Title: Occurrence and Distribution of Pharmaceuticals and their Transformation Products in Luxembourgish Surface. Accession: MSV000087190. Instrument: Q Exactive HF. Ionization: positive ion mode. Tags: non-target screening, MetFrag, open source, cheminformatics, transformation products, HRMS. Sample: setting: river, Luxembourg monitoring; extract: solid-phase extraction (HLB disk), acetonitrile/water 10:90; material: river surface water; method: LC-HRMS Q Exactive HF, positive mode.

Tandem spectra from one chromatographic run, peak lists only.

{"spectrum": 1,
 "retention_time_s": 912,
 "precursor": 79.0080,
 "Mz": [61.0109, 62.0187, 62.9901, 63.9979],
 "RelativeIntensity": [35, 9, 3, 100]}

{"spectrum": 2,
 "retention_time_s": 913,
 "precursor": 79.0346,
 "Mz": [61.0108, 62.0187, 62.9901, 63.9979],
 "RelativeIntensity": [35, 8, 4, 100]}

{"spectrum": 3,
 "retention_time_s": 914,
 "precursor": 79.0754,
 "Mz": [61.0108, 62.0187, 62.9901, 63.9979],
 "RelativeIntensity": [34, 9, 4, 100]}

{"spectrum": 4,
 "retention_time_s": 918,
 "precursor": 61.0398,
 "Mz": [61.0109, 61.0399, 61.0650],
 "RelativeIntensity": [15, 20, 100]}

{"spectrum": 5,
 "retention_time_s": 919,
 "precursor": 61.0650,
 "Mz": [61.0109, 61.0399, 61.0650],
 "RelativeIntensity": [19, 25, 100]}

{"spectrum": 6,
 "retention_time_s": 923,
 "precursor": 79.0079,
 "Mz": [61.0108, 62.0187, 62.9901, 63.9979],
 "RelativeIntensity": [35, 9, 4, 100]}

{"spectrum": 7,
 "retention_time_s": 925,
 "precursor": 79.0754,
 "Mz": [61.0108, 62.0186, 62.9901, 63.9979],
 "RelativeIntensity": [35, 8, 4, 100]}

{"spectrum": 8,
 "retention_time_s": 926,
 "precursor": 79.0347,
 "Mz": [61.0109, 62.0187, 62.9901, 63.9979],
 "RelativeIntensity": [35, 8, 3, 100]}

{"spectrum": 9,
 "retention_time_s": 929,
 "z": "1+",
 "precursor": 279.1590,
 "Mz": [95.0858, 123.0805, 149.0235, 159.1171, 173.1327, 177.0911, 191.1430, 201.1275, 215.0889, 215.1433, 219.1381, 233.1539, 234.0164, 243.1385, 247.1314, 261.0938, 261.1481, 279.1576],
 "RelativeIntensity": [13, 12, 16, 10, 16, 12, 11, 11, 12, 21, 25, 32, 12, 13, 15, 15, 36, 100]}

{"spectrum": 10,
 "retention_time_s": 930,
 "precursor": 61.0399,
 "Mz": [61.0109, 61.0399, 61.0650, 61.0872],
 "RelativeIntensity": [14, 19, 100, 1]}

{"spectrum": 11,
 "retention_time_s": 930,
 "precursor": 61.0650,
 "Mz": [61.0109, 61.0399, 61.0650],
 "RelativeIntensity": [15, 20, 100]}

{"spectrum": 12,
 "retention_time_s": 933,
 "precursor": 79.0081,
 "Mz": [61.0109, 62.0187, 62.9901, 63.9979],
 "RelativeIntensity": [35, 9, 4, 100]}

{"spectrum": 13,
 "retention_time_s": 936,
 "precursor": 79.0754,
 "Mz": [61.0108, 62.0186, 62.9901, 63.9979],
 "RelativeIntensity": [35, 8, 4, 100]}

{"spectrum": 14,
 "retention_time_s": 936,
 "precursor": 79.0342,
 "Mz": [61.0108, 62.0187, 62.9901, 63.9979],
 "RelativeIntensity": [33, 8, 4, 100]}

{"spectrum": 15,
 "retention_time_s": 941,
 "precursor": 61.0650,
 "Mz": [61.0109, 61.0399, 61.0650],
 "RelativeIntensity": [16, 20, 100]}

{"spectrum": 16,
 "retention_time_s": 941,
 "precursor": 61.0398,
 "Mz": [61.0109, 61.0399, 61.0650],
 "RelativeIntensity": [15, 20, 100]}

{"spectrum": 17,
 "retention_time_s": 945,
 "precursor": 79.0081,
 "Mz": [61.0108, 62.0187, 62.9901, 63.9979],
 "RelativeIntensity": [35, 9, 4, 100]}

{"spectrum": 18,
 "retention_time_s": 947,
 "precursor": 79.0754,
 "Mz": [61.0108, 62.0187, 62.9901, 63.9979],
 "RelativeIntensity": [34, 8, 4, 100]}

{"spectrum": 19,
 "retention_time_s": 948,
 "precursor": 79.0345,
 "Mz": [61.0109, 62.0187, 62.9901, 63.9979],
 "RelativeIntensity": [35, 8, 4, 100]}

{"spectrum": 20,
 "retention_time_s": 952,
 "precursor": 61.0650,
 "Mz": [61.0109, 61.0399, 61.0650],
 "RelativeIntensity": [13, 17, 100]}

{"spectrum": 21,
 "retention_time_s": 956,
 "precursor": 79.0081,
 "Mz": [61.0108, 62.0187, 62.9901, 63.9979],
 "RelativeIntensity": [35, 8, 3, 100]}

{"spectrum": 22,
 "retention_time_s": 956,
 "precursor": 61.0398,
 "Mz": [61.0109, 61.0399, 61.0650],
 "RelativeIntensity": [14, 19, 100]}

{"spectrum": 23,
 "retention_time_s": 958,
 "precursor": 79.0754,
 "Mz": [61.0108, 62.0186, 62.9901, 63.9979],
 "RelativeIntensity": [34, 8, 4, 100]}

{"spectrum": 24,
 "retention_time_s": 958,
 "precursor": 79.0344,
 "Mz": [61.0108, 62.0186, 62.9901, 63.9979],
 "RelativeIntensity": [35, 8, 4, 100]}

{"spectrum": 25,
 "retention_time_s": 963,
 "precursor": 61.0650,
 "Mz": [61.0109, 61.0399, 61.0650],
 "RelativeIntensity": [16, 18, 100]}

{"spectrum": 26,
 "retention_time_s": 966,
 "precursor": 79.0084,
 "Mz": [61.0108, 62.0186, 62.9901, 63.9979],
 "RelativeIntensity": [35, 9, 3, 100]}

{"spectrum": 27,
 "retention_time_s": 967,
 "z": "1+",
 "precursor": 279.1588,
 "Mz": [95.0857, 107.0856, 119.0857, 121.1014, 149.0235, 159.1176, 173.1329, 187.1484, 201.1272, 215.1430, 219.1380, 233.1536, 243.1376, 247.1316, 261.0928, 261.1481, 261.1849, 279.1575],
 "RelativeIntensity": [7, 12, 8, 8, 10, 10, 9, 8, 10, 10, 18, 16, 10, 16, 14, 22, 8, 100]}

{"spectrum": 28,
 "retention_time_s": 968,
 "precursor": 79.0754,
 "Mz": [61.0108, 62.0186, 62.9901, 63.9979],
 "RelativeIntensity": [34, 8, 4, 100]}

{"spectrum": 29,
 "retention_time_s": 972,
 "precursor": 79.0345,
 "Mz": [61.0108, 62.0187, 62.9901, 63.9979],
 "RelativeIntensity": [35, 8, 4, 100]}

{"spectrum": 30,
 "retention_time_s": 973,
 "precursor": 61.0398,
 "Mz": [61.0109, 61.0399, 61.0650],
 "RelativeIntensity": [16, 18, 100]}

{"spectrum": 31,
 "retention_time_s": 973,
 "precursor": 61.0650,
 "Mz": [61.0109, 61.0399, 61.0650],
 "RelativeIntensity": [16, 17, 100]}

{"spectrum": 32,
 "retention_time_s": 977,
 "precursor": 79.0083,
 "Mz": [61.0108, 62.0186, 62.9901, 63.9979],
 "RelativeIntensity": [34, 8, 3, 100]}

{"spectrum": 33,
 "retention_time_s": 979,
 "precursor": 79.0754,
 "Mz": [61.0108, 62.0186, 62.9901, 63.9979],
 "RelativeIntensity": [34, 8, 4, 100]}

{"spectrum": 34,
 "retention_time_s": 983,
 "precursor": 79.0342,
 "Mz": [61.0108, 62.0186, 62.9901, 63.9978],
 "RelativeIntensity": [35, 8, 4, 100]}

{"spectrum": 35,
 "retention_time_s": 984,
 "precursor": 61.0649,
 "Mz": [61.0109, 61.0399, 61.0650],
 "RelativeIntensity": [14, 15, 100]}

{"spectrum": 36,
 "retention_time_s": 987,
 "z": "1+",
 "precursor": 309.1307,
 "Mz": [95.0856, 107.0856, 109.1013, 119.0856, 123.0805, 133.1014, 171.1172, 245.1539, 249.1642, 263.1445, 263.1640, 267.1382, 281.1535, 291.1020, 291.1384, 291.1576, 291.1750, 309.1310],
 "RelativeIntensity": [2, 3, 1, 1, 1, 1, 1, 2, 2, 2, 2, 2, 1, 2, 3, 3, 2, 100]}

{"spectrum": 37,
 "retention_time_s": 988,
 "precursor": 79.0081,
 "Mz": [61.0108, 62.0187, 62.9901, 63.9979],
 "RelativeIntensity": [35, 9, 3, 100]}

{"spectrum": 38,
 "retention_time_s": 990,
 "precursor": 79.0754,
 "Mz": [61.0109, 62.0187, 62.9901, 63.9979],
 "RelativeIntensity": [34, 8, 4, 100]}

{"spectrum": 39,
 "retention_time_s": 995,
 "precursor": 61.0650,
 "Mz": [61.0109, 61.0399, 61.0650],
 "RelativeIntensity": [12, 14, 100]}

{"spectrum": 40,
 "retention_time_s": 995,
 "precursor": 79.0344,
 "Mz": [61.0108, 62.0186, 62.9901, 63.9979],
 "RelativeIntensity": [35, 8, 4, 100]}

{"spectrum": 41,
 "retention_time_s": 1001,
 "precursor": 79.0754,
 "Mz": [61.0108, 62.0186, 62.9901, 63.9979],
 "RelativeIntensity": [34, 8, 3, 100]}

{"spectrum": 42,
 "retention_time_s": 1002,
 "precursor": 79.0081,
 "Mz": [61.0108, 62.0187, 62.9901, 63.9979],
 "RelativeIntensity": [35, 8, 4, 100]}

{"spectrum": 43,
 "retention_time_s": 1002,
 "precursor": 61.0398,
 "Mz": [61.0109, 61.0399, 61.0650],
 "RelativeIntensity": [11, 13, 100]}

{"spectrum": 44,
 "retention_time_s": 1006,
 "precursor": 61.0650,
 "Mz": [61.0109, 61.0399, 61.0650],
 "RelativeIntensity": [13, 14, 100]}

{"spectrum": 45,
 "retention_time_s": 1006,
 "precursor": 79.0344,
 "Mz": [61.0108, 62.0186, 62.9901, 63.9979],
 "RelativeIntensity": [34, 9, 3, 100]}

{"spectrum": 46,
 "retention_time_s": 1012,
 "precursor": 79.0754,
 "Mz": [61.0108, 62.0186, 62.9901, 63.9979],
 "RelativeIntensity": [35, 8, 4, 100]}

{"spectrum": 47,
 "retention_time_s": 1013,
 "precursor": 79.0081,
 "Mz": [61.0108, 62.0186, 62.9901, 63.9979],
 "RelativeIntensity": [35, 8, 4, 100]}

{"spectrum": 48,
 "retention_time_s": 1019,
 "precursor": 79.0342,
 "Mz": [61.0109, 62.0187, 62.9901, 63.9979],
 "RelativeIntensity": [35, 8, 4, 100]}

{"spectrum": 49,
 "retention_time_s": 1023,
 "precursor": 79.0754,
 "Mz": [61.0108, 62.0187, 62.9901, 63.9979],
 "RelativeIntensity": [34, 8, 3, 100]}

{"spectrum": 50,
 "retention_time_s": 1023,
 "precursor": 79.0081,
 "Mz": [61.0108, 62.0187, 62.9901, 63.9979],
 "RelativeIntensity": [35, 9, 4, 100]}

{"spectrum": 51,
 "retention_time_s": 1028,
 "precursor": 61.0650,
 "Mz": [61.0109, 61.0400, 61.0650],
 "RelativeIntensity": [12, 13, 100]}

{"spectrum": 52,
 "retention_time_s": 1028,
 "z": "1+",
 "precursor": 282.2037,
 "Mz": [250.1779, 282.2043],
 "RelativeIntensity": [100, 12]}

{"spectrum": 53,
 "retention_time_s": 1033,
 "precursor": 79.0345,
 "Mz": [61.0109, 62.0187, 62.9901, 63.9979],
 "RelativeIntensity": [33, 8, 4, 100]}

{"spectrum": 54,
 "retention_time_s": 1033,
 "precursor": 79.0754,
 "Mz": [61.0109, 62.0187, 62.9901, 63.9979],
 "RelativeIntensity": [34, 8, 4, 100]}

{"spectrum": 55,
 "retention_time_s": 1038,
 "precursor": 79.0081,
 "Mz": [61.0109, 62.0187, 62.9901, 63.9979],
 "RelativeIntensity": [34, 9, 4, 100]}

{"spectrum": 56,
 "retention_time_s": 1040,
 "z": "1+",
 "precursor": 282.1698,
 "Mz": [67.0804, 69.0700, 81.9717, 114.0221, 119.0853, 122.1042, 135.9208, 153.0921, 159.0808, 216.0400, 219.1383, 236.1512, 250.1780],
 "RelativeIntensity": [4, 5, 4, 4, 6, 4, 4, 4, 9, 4, 22, 5, 100]}

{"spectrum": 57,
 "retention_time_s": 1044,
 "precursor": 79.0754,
 "Mz": [61.0108, 62.0187, 62.9901, 63.9979],
 "RelativeIntensity": [34, 8, 4, 100]}

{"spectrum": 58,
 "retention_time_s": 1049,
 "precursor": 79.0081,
 "Mz": [61.0108, 62.0187, 62.9901, 63.9979],
 "RelativeIntensity": [34, 9, 4, 100]}

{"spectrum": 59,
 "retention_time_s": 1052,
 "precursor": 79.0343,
 "Mz": [61.0108, 62.0187, 62.9901, 63.9979],
 "RelativeIntensity": [34, 8, 4, 100]}

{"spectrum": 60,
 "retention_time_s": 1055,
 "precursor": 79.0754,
 "Mz": [61.0108, 62.0187, 62.9901, 63.9979],
 "RelativeIntensity": [34, 8, 4, 100]}
